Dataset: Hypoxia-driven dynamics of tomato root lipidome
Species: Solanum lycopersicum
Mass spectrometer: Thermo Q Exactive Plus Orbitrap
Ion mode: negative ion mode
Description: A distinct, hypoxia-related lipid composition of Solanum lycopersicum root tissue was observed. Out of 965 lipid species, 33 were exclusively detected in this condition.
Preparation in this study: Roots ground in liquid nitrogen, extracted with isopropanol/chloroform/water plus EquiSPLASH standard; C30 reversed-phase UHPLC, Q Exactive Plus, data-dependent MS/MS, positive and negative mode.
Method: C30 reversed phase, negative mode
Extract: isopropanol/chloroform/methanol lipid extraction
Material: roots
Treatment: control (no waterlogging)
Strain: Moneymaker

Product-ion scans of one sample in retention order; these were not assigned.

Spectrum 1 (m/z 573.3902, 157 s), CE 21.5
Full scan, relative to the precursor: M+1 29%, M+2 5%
peaks <- data.frame(mz = c(57.0422, 288.2924, 513.3689),
  h = c(6, 36, 100))

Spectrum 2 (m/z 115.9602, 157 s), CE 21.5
peaks <- data.frame(mz = c(99.9243, 115.9570),
  h = c(100, 6))

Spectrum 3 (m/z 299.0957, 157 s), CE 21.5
peaks <- data.frame(mz = c(99.9242, 116.9267, 158.0673, 255.1055, 299.0954),
  h = c(3, 12, 3, 3, 100))

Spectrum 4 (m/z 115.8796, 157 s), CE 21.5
peaks <- data.frame(mz = c(99.9243, 115.8790),
  h = c(100, 6))

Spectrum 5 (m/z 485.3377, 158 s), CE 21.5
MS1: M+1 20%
peaks <- data.frame(mz = c(53.9275, 70.0797, 196.0367, 214.0482, 288.2926, 485.3378),
  h = c(4, 7, 6, 3, 100, 79))

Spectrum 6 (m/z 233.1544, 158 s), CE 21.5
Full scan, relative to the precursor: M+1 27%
peaks <- data.frame(mz = c(70.0128, 70.0169, 179.1748, 188.9422, 233.1542),
  h = c(19, 3, 2, 2, 100))

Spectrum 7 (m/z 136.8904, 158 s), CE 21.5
peaks <- data.frame(mz = c(69.9086, 70.0408, 93.0331, 136.8905),
  h = c(50, 4, 18, 100))

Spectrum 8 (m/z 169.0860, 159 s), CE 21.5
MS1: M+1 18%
peaks <- data.frame(mz = c(71.0735, 71.0796, 71.0833, 71.9165, 125.0957, 134.8926, 169.0858),
  h = c(7, 28, 18, 8, 100, 11, 44))

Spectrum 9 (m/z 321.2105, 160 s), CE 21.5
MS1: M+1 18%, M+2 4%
peaks <- data.frame(mz = c(96.9594, 321.2104),
  h = c(1, 100))

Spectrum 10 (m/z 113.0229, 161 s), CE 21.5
peaks <- data.frame(mz = c(68.9942),
  h = c(100))

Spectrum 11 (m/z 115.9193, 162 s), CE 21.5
peaks <- data.frame(mz = c(99.9242, 115.9193),
  h = c(10, 100))

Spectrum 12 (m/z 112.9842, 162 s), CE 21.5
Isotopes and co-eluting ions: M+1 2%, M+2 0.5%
peaks <- data.frame(mz = c(68.9942, 112.9842),
  h = c(100, 10))

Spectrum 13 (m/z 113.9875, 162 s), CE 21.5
peaks <- data.frame(mz = c(56.0720, 68.9942, 69.9507, 69.9549, 69.9975, 97.9298, 113.9878),
  h = c(6, 100, 26, 32, 74, 52, 19))

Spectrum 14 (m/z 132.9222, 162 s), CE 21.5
peaks <- data.frame(mz = c(100.9320, 115.9193, 116.9194, 132.9221),
  h = c(9, 100, 5, 19))

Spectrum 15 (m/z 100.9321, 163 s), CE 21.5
peaks <- data.frame(mz = c(99.9243, 100.8975, 100.9031, 100.9245, 100.9321, 100.9639),
  h = c(46, 1, 1, 69, 100, 1))

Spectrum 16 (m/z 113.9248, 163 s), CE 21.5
peaks <- data.frame(mz = c(68.9942, 69.9976, 75.0080, 97.9298, 113.9248),
  h = c(20, 19, 1, 13, 100))

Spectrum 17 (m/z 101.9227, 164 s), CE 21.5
peaks <- data.frame(mz = c(99.9243, 101.9226),
  h = c(100, 27))

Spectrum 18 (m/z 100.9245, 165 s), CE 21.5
peaks <- data.frame(mz = c(68.9332, 68.9375, 83.9292, 100.9245),
  h = c(10, 7, 1, 100))

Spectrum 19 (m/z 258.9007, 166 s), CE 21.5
peaks <- data.frame(mz = c(69.0539, 99.9241, 200.8581),
  h = c(12, 5, 100))

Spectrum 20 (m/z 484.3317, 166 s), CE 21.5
peaks <- data.frame(mz = c(110.9202, 119.0419, 161.8311, 196.0368, 275.9987, 287.2861, 288.2928, 394.9844, 484.3306),
  h = c(4, 4, 4, 10, 4, 100, 11, 4, 82))

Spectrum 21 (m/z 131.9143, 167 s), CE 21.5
peaks <- data.frame(mz = c(69.9023, 99.9243, 100.9319, 115.9193),
  h = c(8, 21, 6, 100))

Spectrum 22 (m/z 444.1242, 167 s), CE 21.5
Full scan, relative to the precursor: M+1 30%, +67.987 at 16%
peaks <- data.frame(mz = c(52.0601, 99.9241, 100.8547, 100.9322, 104.8911, 115.9196, 144.9219, 149.9052, 166.0597, 198.7964, 399.1277),
  h = c(10, 66, 10, 22, 10, 56, 49, 9, 10, 9, 100))

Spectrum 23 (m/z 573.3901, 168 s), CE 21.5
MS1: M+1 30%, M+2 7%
peaks <- data.frame(mz = c(57.0422, 288.2924, 513.3687),
  h = c(6, 33, 100))

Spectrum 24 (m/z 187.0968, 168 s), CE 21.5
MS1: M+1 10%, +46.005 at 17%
peaks <- data.frame(mz = c(73.8745, 74.9561, 97.9297, 98.9375, 99.9243, 113.9249, 115.9192, 125.0958, 127.8505, 142.9276, 143.8971, 159.8930, 169.0882, 187.0967),
  h = c(4, 4, 15, 15, 8, 37, 12, 44, 4, 17, 5, 10, 4, 100))

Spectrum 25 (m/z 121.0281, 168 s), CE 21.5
peaks <- data.frame(mz = c(51.3882, 69.7193, 69.7233, 70.3839, 83.1869, 83.3800, 85.3534, 95.1170, 97.2655, 121.0281),
  h = c(3, 4, 32, 3, 3, 3, 3, 3, 3, 100))

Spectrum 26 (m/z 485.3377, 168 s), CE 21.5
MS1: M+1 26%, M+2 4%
peaks <- data.frame(mz = c(53.9275, 196.0373, 288.2926, 485.3378),
  h = c(5, 8, 100, 86))

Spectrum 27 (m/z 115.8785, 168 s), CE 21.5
peaks <- data.frame(mz = c(99.9243, 115.8810),
  h = c(100, 7))

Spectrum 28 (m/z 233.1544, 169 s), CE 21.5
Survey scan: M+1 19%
peaks <- data.frame(mz = c(51.7611, 67.8352, 70.7310, 72.7464, 89.5256, 144.0601, 204.8858, 233.1542),
  h = c(2, 2, 13, 2, 2, 2, 2, 100))

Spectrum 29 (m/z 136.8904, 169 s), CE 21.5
peaks <- data.frame(mz = c(58.9558, 90.8621, 93.0331, 93.0445, 136.8905),
  h = c(4, 4, 12, 5, 100))

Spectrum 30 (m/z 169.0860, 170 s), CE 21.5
peaks <- data.frame(mz = c(65.0894, 71.0488, 122.9453, 125.0960, 169.0855),
  h = c(9, 10, 8, 100, 46))

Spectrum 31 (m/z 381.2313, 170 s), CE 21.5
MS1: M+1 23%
peaks <- data.frame(mz = c(71.0756, 71.0813, 71.0847, 78.9435, 108.8454, 201.9980, 267.2810, 284.8968, 293.1243, 381.2314),
  h = c(6, 9, 6, 3, 3, 3, 3, 3, 3, 100))

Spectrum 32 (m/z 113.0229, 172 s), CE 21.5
peaks <- data.frame(mz = c(68.9942),
  h = c(100))

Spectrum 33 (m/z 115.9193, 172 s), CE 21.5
peaks <- data.frame(mz = c(99.9243, 115.9193),
  h = c(12, 100))

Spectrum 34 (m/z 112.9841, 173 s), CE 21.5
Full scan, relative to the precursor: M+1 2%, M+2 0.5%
peaks <- data.frame(mz = c(68.9942, 112.9842),
  h = c(100, 10))

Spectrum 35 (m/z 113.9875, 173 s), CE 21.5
peaks <- data.frame(mz = c(68.9942, 69.9533, 69.9976, 97.9299, 113.9877),
  h = c(100, 56, 82, 45, 20))

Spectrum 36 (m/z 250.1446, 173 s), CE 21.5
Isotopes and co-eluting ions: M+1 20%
peaks <- data.frame(mz = c(50.7330, 68.8233, 69.4893, 70.5051, 70.5093, 124.0740, 156.0199, 167.4376, 250.1445),
  h = c(4, 3, 3, 11, 15, 3, 3, 4, 100))

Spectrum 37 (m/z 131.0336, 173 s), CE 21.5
peaks <- data.frame(mz = c(71.0764, 71.0807, 71.0839, 85.0645, 87.0435, 98.9376, 99.9243, 113.9249, 131.0337),
  h = c(18, 13, 6, 14, 17, 5, 87, 100, 8))

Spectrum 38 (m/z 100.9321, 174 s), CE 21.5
peaks <- data.frame(mz = c(85.9209, 100.9320),
  h = c(1, 100))

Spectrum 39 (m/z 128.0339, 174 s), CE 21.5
peaks <- data.frame(mz = c(55.2968, 68.7206, 69.6903, 76.9747, 97.2676, 128.0339),
  h = c(10, 8, 100, 8, 9, 40))

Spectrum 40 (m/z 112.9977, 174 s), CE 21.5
peaks <- data.frame(mz = c(68.9942),
  h = c(100))

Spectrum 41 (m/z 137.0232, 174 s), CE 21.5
peaks <- data.frame(mz = c(70.9021, 71.0720, 71.0766, 71.0803, 71.0835, 93.0332, 93.0443, 137.0229),
  h = c(17, 20, 61, 33, 21, 54, 22, 100))

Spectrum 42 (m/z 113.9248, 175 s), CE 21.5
peaks <- data.frame(mz = c(51.9054, 53.0342, 68.9942, 69.9976, 97.9299, 113.9248),
  h = c(1, 1, 17, 16, 11, 100))

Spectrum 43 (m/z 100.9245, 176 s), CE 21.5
peaks <- data.frame(mz = c(68.9342, 100.9244),
  h = c(16, 100))

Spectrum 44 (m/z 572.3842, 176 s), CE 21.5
peaks <- data.frame(mz = c(56.9301, 133.9839, 283.8773, 287.2864, 288.2926, 512.3622, 512.7087, 513.3704, 525.7806),
  h = c(6, 3, 3, 27, 5, 100, 4, 21, 4))

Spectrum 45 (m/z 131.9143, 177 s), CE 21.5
peaks <- data.frame(mz = c(69.8991, 99.9244, 100.9321, 115.9193),
  h = c(6, 19, 6, 100))

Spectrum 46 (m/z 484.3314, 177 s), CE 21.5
peaks <- data.frame(mz = c(141.9656, 156.0136, 196.0376, 287.2861, 288.2927, 299.2836, 309.9555, 344.8277, 484.3320),
  h = c(4, 5, 10, 95, 14, 4, 4, 4, 100))

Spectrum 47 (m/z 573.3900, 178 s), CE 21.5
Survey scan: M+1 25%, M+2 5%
peaks <- data.frame(mz = c(57.0422, 288.2924, 513.3688),
  h = c(6, 31, 100))

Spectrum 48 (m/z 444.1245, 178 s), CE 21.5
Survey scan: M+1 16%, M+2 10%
peaks <- data.frame(mz = c(99.9244, 100.9323, 101.0075, 112.1312, 115.9196, 144.9223, 223.1760, 316.6745, 336.3436, 399.1267, 435.1595),
  h = c(58, 8, 6, 5, 35, 39, 6, 7, 6, 100, 7))

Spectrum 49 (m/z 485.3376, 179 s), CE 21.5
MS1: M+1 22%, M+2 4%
peaks <- data.frame(mz = c(53.9275, 196.0373, 288.2925, 485.3376),
  h = c(6, 8, 100, 97))

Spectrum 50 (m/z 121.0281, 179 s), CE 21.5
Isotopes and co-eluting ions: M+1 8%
peaks <- data.frame(mz = c(59.9846, 95.8797, 121.0281),
  h = c(3, 3, 100))

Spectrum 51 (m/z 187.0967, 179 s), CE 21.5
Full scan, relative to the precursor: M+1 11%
peaks <- data.frame(mz = c(59.0403, 97.9299, 98.9377, 99.9245, 113.9246, 115.9193, 116.9274, 125.0960, 142.8967, 142.9280, 143.8982, 158.8917, 159.8930, 187.0967),
  h = c(4, 12, 15, 15, 34, 4, 6, 36, 4, 9, 4, 6, 11, 100))

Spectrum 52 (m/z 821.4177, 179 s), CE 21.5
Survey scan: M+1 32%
peaks <- data.frame(mz = c(59.0123, 101.0591, 115.0751, 125.0229, 129.0907, 398.7392, 403.1582, 421.1708, 463.1794, 505.2269, 537.2585, 621.3100, 635.3325, 647.9420),
  h = c(13, 36, 100, 23, 65, 8, 9, 20, 13, 12, 8, 21, 13, 8))

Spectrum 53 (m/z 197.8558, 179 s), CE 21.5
peaks <- data.frame(mz = c(69.0261, 69.0303, 94.9376, 109.1390, 112.9839, 139.1693, 186.8351, 197.8556),
  h = c(36, 68, 4, 4, 5, 5, 5, 100))

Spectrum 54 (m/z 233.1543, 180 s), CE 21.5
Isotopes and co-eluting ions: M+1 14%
peaks <- data.frame(mz = c(54.6710, 69.3832, 70.1979, 83.3557, 126.0015, 138.2830, 149.2963, 233.1542),
  h = c(3, 3, 27, 3, 3, 3, 3, 100))

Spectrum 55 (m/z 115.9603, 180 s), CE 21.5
peaks <- data.frame(mz = c(69.7220, 99.9243, 115.9597),
  h = c(28, 100, 6))

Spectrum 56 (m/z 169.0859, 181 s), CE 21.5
peaks <- data.frame(mz = c(70.4245, 71.0486, 71.3814, 125.0958, 169.0864),
  h = c(53, 13, 8, 100, 36))

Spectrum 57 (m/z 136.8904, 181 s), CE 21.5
peaks <- data.frame(mz = c(71.0749, 71.0800, 71.0836, 93.0332, 93.0444, 136.8904),
  h = c(4, 13, 7, 8, 4, 100))

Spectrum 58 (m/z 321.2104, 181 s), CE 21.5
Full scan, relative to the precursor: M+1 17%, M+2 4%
peaks <- data.frame(mz = c(96.9594, 321.2104),
  h = c(1, 100))

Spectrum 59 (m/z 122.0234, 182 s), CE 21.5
peaks <- data.frame(mz = c(70.9012, 94.0283, 122.0234),
  h = c(42, 24, 100))

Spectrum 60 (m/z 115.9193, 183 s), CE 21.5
peaks <- data.frame(mz = c(99.9243, 115.9193),
  h = c(10, 100))
